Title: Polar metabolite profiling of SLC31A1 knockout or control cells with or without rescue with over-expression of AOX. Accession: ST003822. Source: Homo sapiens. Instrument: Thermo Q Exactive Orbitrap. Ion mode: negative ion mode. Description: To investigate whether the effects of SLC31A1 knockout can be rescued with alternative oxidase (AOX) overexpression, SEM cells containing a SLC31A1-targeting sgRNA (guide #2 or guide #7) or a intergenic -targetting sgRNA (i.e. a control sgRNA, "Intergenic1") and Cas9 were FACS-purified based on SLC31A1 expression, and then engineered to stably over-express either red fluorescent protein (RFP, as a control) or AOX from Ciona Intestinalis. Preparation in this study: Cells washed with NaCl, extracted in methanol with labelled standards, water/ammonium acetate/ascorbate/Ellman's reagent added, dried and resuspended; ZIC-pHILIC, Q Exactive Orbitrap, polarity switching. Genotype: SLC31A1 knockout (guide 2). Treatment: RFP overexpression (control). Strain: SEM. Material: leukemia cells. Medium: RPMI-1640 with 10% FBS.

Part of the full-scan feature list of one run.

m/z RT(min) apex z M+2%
289.033 10.72 2.7e5 - -
229.036 10.72 1.3e5 - -
306.052 10.72 1.3e5 - -
185.112 10.72 1.2e5 - -
198.062 10.72 8.6e4 - -
368.009 10.72 7.7e4 - -
313.067 10.72 7.1e4 - -
261.966 10.72 7.1e4 - -
263.058 10.72 7.0e4 - -
578.961 10.72 6.7e4 - -
364.072 10.72 6.6e4 - -
71.014 10.75 3.2e5 - -
135.046 10.75 1.9e5 - -
291.084 10.75 1.5e5 - -
317.052 10.75 1.5e5 - -
134.047 10.75 1.1e5 - -
139.004 10.75 8.9e4 - -
275.013 10.75 8.0e4 - -
87.009 10.77 9.1e5 - -
135.073 10.77 4.1e5 - -
363.069 10.77 3.6e5 - -
176.020 10.77 2.1e5 - -
164.057 10.77 1.8e5 - -
439.092 10.77 1.7e5 - -
104.035 10.77 1.6e5 - -
445.063 10.77 1.2e5 - -
153.019 10.77 1.2e5 - -
201.041 10.77 1.2e5 - -
112.004 10.77 7.0e4 - -
282.021 10.80 2.2e5 2 -
527.958 10.80 1.7e5 - -
310.989 10.80 1.4e5 - -
161.036 10.80 1.0e5 - -
263.977 10.80 8.7e4 - -
87.045 10.80 7.4e4 - -
372.004 10.80 7.2e4 - -
505.989 10.83 3.8e5 - -
78.959 10.83 2.9e5 - -
175.035 10.83 2.5e5 - -
317.016 10.83 1.8e5 1 -
633.002 10.83 1.7e5 1 -
355.053 10.83 1.3e5 - -
251.041 10.83 1.2e5 - -
149.046 10.83 1.1e5 - -
101.061 10.83 9.7e4 - -
169.014 10.83 9.0e4 - -
153.946 10.83 7.2e4 - -
189.052 10.83 7.2e4 - -
379.069 10.85 3.0e5 - -
381.068 10.85 1.6e5 - -
87.009 10.85 9.5e5 - -
132.030 10.85 8.0e5 - -
362.042 10.85 5.4e5 - -
461.058 10.85 5.3e5 1 -
380.037 10.85 4.4e5 - -
323.029 10.85 2.2e5 - -
291.036 10.85 2.1e5 - -
179.020 10.85 1.5e5 - -
135.041 10.85 1.2e5 - -
411.079 10.85 9.1e4 - -
230.025 10.85 7.3e4 - -
263.476 10.87 1.7e5 - -
135.071 10.88 3.0e5 - -
289.116 10.88 2.3e5 - -
143.072 10.88 1.2e5 - -
114.056 10.88 7.8e4 - -
102.020 10.88 7.3e4 - -
108.004 10.90 3.0e5 - -
254.992 10.90 1.6e5 - -
329.052 10.90 1.4e5 - -
177.041 10.90 1.0e5 - -
142.015 10.90 1.0e5 - -
169.008 10.90 8.8e4 - -
154.048 10.90 8.8e4 - -
161.026 10.90 8.1e4 - -
172.026 10.90 7.8e4 - -
362.052 10.93 1.1e6 - -
309.047 10.93 8.2e5 1 -
275.041 10.93 7.3e5 1 -
281.052 10.93 3.4e5 - -
299.042 10.93 2.8e5 - -
483.044 10.93 2.5e5 1 -
154.003 10.93 1.6e5 - -
221.031 10.93 1.5e5 - -
154.996 10.93 1.4e5 - -
249.026 10.93 1.3e5 - -
189.021 10.93 1.3e5 - -
381.038 10.93 9.1e4 - -
482.048 10.93 7.2e4 - -
268.039 10.95 7.1e4 - -
570.075 10.95 2.2e5 - -
335.074 10.95 1.9e5 1 -
417.069 10.95 1.4e5 - -
352.042 10.95 1.1e5 - -
319.031 10.95 8.6e4 - -
159.030 10.95 8.5e4 - -
287.041 10.95 8.4e4 - -
476.074 10.95 6.8e4 - -
357.047 10.97 1.6e5 1 -
135.035 10.98 5.4e5 - -
241.012 10.98 3.7e5 - -
363.056 10.98 1.4e5 - -
88.040 10.98 9.8e4 - -
539.070 10.98 9.4e4 - -
539.126 10.98 7.6e4 - -
519.100 10.98 7.0e4 - -
451.074 11.00 7.5e5 1 -
263.041 11.00 3.0e5 - -
197.996 11.00 2.7e5 - -
71.014 11.00 2.6e5 - -
319.044 11.00 2.2e5 - -
505.084 11.00 1.9e5 - -
154.003 11.00 1.8e5 - -
154.996 11.00 1.6e5 - -
114.020 11.00 1.2e5 - -
87.045 11.00 1.0e5 - -
84.009 11.00 8.2e4 - -
509.060 11.00 8.1e4 - -
205.036 11.00 7.3e4 - -
89.024 11.03 1.4e6 - -
135.056 11.03 1.2e5 - -
257.982 11.03 1.1e5 - -
234.062 11.03 8.4e4 - -
123.056 11.03 8.2e4 - -
152.036 11.03 7.7e4 - -
187.098 11.03 7.6e4 - -
421.042 11.03 7.1e4 - -
88.988 11.05 8.8e5 - -
135.025 11.05 5.0e5 - -
100.040 11.05 2.9e5 - -
197.977 11.05 2.3e5 - -
433.063 11.05 1.9e5 1 -
206.031 11.05 1.3e5 - -
134.986 11.05 1.1e5 - -
185.082 11.05 1.1e5 - -
198.060 11.05 1.0e5 - -
435.115 11.05 9.1e4 - -
344.035 11.05 8.5e4 - -
319.068 11.05 8.3e4 - -
319.012 11.05 7.2e4 - -
107.991 11.05 6.9e4 - -
303.084 11.08 3.7e5 - -
557.083 11.08 1.7e5 - -
153.990 11.08 1.7e5 - -
285.073 11.08 1.3e5 - -
118.994 11.08 1.2e5 - -
368.978 11.08 1.1e5 1 -
172.958 11.08 1.0e5 - -
128.007 11.08 8.2e4 - -
120.999 11.08 7.5e4 - -
184.986 11.11 2.2e5 - -
468.067 11.11 1.4e5 - -
150.002 11.11 1.1e5 - -
506.088 11.11 6.9e4 - -
406.044 11.11 6.7e4 - -
345.047 11.11 6.7e4 - -
334.011 11.13 1.3e6 - -
135.025 11.13 4.5e5 - -
246.991 11.13 4.3e5 1 -
343.032 11.13 4.2e5 - -
263.022 11.13 3.2e5 1 -
479.105 11.13 2.0e5 1 -
365.018 11.13 1.6e5 - -
127.999 11.13 1.5e5 - -
239.004 11.13 1.3e5 - -
245.994 11.13 1.2e5 - -
523.074 11.13 1.1e5 - -
280.961 11.13 1.0e5 - -
262.026 11.13 8.3e4 - -
257.031 11.13 8.2e4 - -
555.067 11.13 6.8e4 - -
135.040 11.13 6.8e4 - -
149.009 11.16 7.6e5 - -
257.982 11.16 2.4e5 - -
235.046 11.16 2.4e5 - -
391.033 11.16 2.0e5 - -
146.046 11.16 1.9e5 - -
295.031 11.16 1.7e5 - -
78.959 11.16 1.6e5 - -
403.015 11.16 1.6e5 - -
138.986 11.16 1.0e5 - -
175.017 11.16 7.7e4 - -
116.983 11.16 6.9e4 - -
291.017 11.18 4.4e5 1 -
135.036 11.18 3.0e5 - -
146.025 11.18 1.5e5 - -
135.022 11.18 1.2e5 - -
610.037 11.18 1.1e5 1 -
129.031 11.18 1.1e5 - -
290.021 11.18 9.4e4 - -
154.048 11.18 8.5e4 - -
385.042 11.18 7.8e4 - -
455.086 11.18 7.5e4 - -
157.015 11.18 7.3e4 - -
419.085 11.18 6.9e4 - -
525.054 11.20 8.9e4 - -
426.070 11.21 3.7e5 1 -
197.978 11.21 2.8e5 - -
153.990 11.21 2.0e5 - -
119.035 11.21 1.3e5 - -
185.082 11.21 8.3e4 - -
174.041 11.21 7.3e4 - -
541.086 11.23 9.3e4 1 15
265.057 11.23 2.8e5 - -
168.981 11.23 1.7e5 - -
249.062 11.23 1.2e5 - -
197.999 11.23 1.1e5 - -
197.912 11.23 1.1e5 - -
153.945 11.23 8.6e4 - -
153.020 11.23 7.9e4 - -
404.029 11.23 7.4e4 - -
365.037 11.25 1.7e5 1 -
482.048 11.25 7.8e4 - -
285.026 11.26 8.2e5 1 -
483.044 11.26 4.4e5 1 -
197.995 11.26 2.8e5 - -
365.036 11.26 2.7e5 1 -
291.053 11.26 2.6e5 - -
395.027 11.26 1.5e5 - -
495.044 11.26 1.3e5 - -
425.073 11.26 1.1e5 - -
395.064 11.26 9.5e4 - -
439.074 11.26 9.0e4 - -
170.010 11.26 7.8e4 - -
139.994 11.26 7.0e4 - -
129.039 11.26 7.0e4 - -
241.036 11.28 1.4e5 - -
179.020 11.28 9.6e4 - -
169.014 11.28 9.3e4 - -
353.054 11.30 7.3e4 - -
279.036 11.31 1.5e6 1 -
268.039 11.31 4.2e5 1 -
391.053 11.31 1.1e5 1 -
493.084 11.31 7.3e4 - -
87.009 11.34 9.9e5 - -
193.036 11.34 3.5e5 - -
439.034 11.34 2.5e5 - -
477.070 11.34 2.1e5 - -
744.087 11.34 1.4e5 - -
135.035 11.34 1.4e5 - -
408.059 11.34 1.3e5 - -
371.539 11.34 1.1e5 - -
185.118 11.34 8.6e4 - -
140.981 11.34 7.3e4 - -
140.035 11.34 6.9e4 - -
381.049 11.36 1.5e6 1 -
409.100 11.36 1.4e6 - -
424.043 11.36 6.6e5 - -
305.052 11.36 5.2e5 - -
485.060 11.36 4.5e5 1 -
337.023 11.36 3.5e5 - -
417.053 11.36 2.1e5 - -
154.004 11.36 2.0e5 - -
443.014 11.36 1.7e5 1 -
209.041 11.36 1.3e5 - -
237.025 11.36 1.3e5 - -
441.069 11.36 1.2e5 - -
484.063 11.36 1.2e5 - -
84.009 11.36 1.1e5 - -
643.120 11.36 1.0e5 1 25
497.060 11.36 9.5e4 - -
158.010 11.36 9.4e4 - -
461.094 11.36 8.8e4 - -
137.035 11.36 8.1e4 - -
280.983 11.36 7.6e4 - -
149.046 11.36 7.1e4 - -
397.063 11.36 7.0e4 - -
270.992 11.36 6.8e4 - -
383.065 11.36 6.7e4 - -
426.058 11.39 7.2e5 - -
380.052 11.39 3.6e5 - -
254.991 11.39 1.7e5 - -
336.027 11.39 1.2e5 - -
439.022 11.39 1.2e5 - -
101.061 11.39 8.2e4 - -
406.044 11.39 7.3e4 - -
441.050 11.41 5.2e5 1 -
365.018 11.41 1.9e5 1 -
399.058 11.41 1.1e5 - -
301.021 11.41 3.6e5 1 -
245.030 11.41 2.9e5 - -
322.971 11.41 2.8e5 - -
410.103 11.41 2.5e5 - -
165.048 11.41 2.5e5 - -
88.965 11.41 2.4e5 - -
304.000 11.41 2.3e5 - -
340.983 11.41 2.3e5 - -
429.059 11.41 1.7e5 1 -
410.991 11.41 1.3e5 1 -
309.017 11.41 1.3e5 - -
338.967 11.41 1.3e5 - -
161.027 11.41 1.2e5 - -
139.004 11.41 1.0e5 - -
164.984 11.41 1.0e5 - -
170.995 11.41 8.8e4 - -
531.033 11.41 7.7e4 - -
424.055 11.41 7.0e4 - -
128.968 11.44 4.9e5 - -
336.058 11.44 2.2e5 - -
290.948 11.44 2.2e5 - -
221.939 11.44 1.9e5 - -
362.085 11.44 1.8e5 - -
186.965 11.44 1.4e5 - -
305.063 11.44 1.1e5 - -
320.995 11.44 1.0e5 - -
118.030 11.44 9.4e4 - -
651.078 11.44 7.4e4 - -
292.068 11.44 7.2e4 - -
232.015 11.44 7.0e4 - -
149.955 11.44 6.7e4 - -
418.960 11.46 1.2e5 1 -
306.016 11.46 1.4e6 - -
298.917 11.46 1.3e6 1 6
128.035 11.46 1.0e6 - -
304.996 11.46 8.3e5 - -
263.022 11.46 3.9e5 - -
233.011 11.46 2.9e5 - -
132.995 11.46 2.6e5 - -
201.041 11.46 2.2e5 - -
261.006 11.46 2.1e5 - -
165.046 11.46 2.0e5 - -
165.034 11.46 1.8e5 - -
245.011 11.46 1.7e5 - -
204.980 11.46 1.7e5 - -
177.029 11.46 1.4e5 - -
200.953 11.46 1.3e5 - -
277.145 11.46 1.2e5 - -
157.014 11.46 1.0e5 - -
197.914 11.46 1.0e5 - -
419.068 11.46 9.8e4 - -
262.025 11.46 9.2e4 - -
289.001 11.46 9.2e4 - -
114.056 11.46 8.9e4 - -
251.078 11.46 8.9e4 - -
226.933 11.46 8.7e4 - -
376.895 11.46 8.5e4 - -
365.055 11.46 7.9e4 - -
233.155 11.46 7.4e4 - -
130.966 11.46 7.3e4 - -
273.062 11.46 7.0e4 - -
323.007 11.46 6.8e4 - -
260.010 11.46 6.7e4 - -
204.999 11.49 1.0e6 1 -
215.056 11.49 2.7e5 - -
235.027 11.49 2.3e5 - -
110.970 11.49 2.2e5 - -
89.010 11.49 2.2e5 - -
364.053 11.49 1.9e5 - -
200.966 11.49 1.7e5 - -
155.035 11.49 1.6e5 - -
273.006 11.49 1.1e5 - -
148.033 11.49 1.1e5 - -
185.112 11.49 9.7e4 - -
310.050 11.49 8.3e4 - -
153.019 11.49 7.8e4 - -
134.047 11.49 7.2e4 - -
112.004 11.49 7.1e4 - -
108.046 11.49 6.7e4 - -
234.031 11.49 6.7e4 - -
277.018 11.51 1.2e5 - -
321.009 11.51 2.8e5 1 -
88.991 11.51 2.7e5 - -
185.119 11.51 8.2e4 - -
409.044 11.54 9.4e5 1 2
588.077 11.54 1.7e5 1 -
164.036 11.54 8.2e4 - -
281.015 11.54 7.7e4 - -
227.021 11.54 7.2e4 - -
203.020 11.57 9.4e5 - -
265.020 11.57 2.9e5 - -
197.977 11.57 2.7e5 - -
408.047 11.57 2.2e5 - -
115.040 11.57 1.4e5 - -
235.010 11.57 1.2e5 - -
393.049 11.57 9.7e4 - -
269.015 11.57 7.2e4 - -
144.030 11.57 7.0e4 - -
611.151 11.59 1.3e5 - -
87.045 11.59 8.2e4 - -
152.036 11.59 7.6e4 - -
313.005 11.62 6.5e5 1 -
617.156 11.62 3.6e5 1 -
210.973 11.62 2.5e5 - -
363.094 11.62 2.4e5 1 -
288.950 11.62 1.8e5 - -
187.025 11.62 1.6e5 - -
471.100 11.62 1.3e5 - -
231.051 11.62 1.2e5 - -
308.073 11.62 9.4e4 - -
204.023 11.62 7.5e4 - -
425.095 11.64 4.2e5 1 -
452.083 11.64 1.8e5 - -
186.005 11.64 3.6e5 - -
391.033 11.64 2.6e5 - -
231.015 11.64 2.4e5 - -
142.015 11.64 2.3e5 - -
143.035 11.64 1.2e5 - -
272.041 11.64 1.0e5 - -
328.980 11.64 9.5e4 - -
459.079 11.64 9.1e4 - -
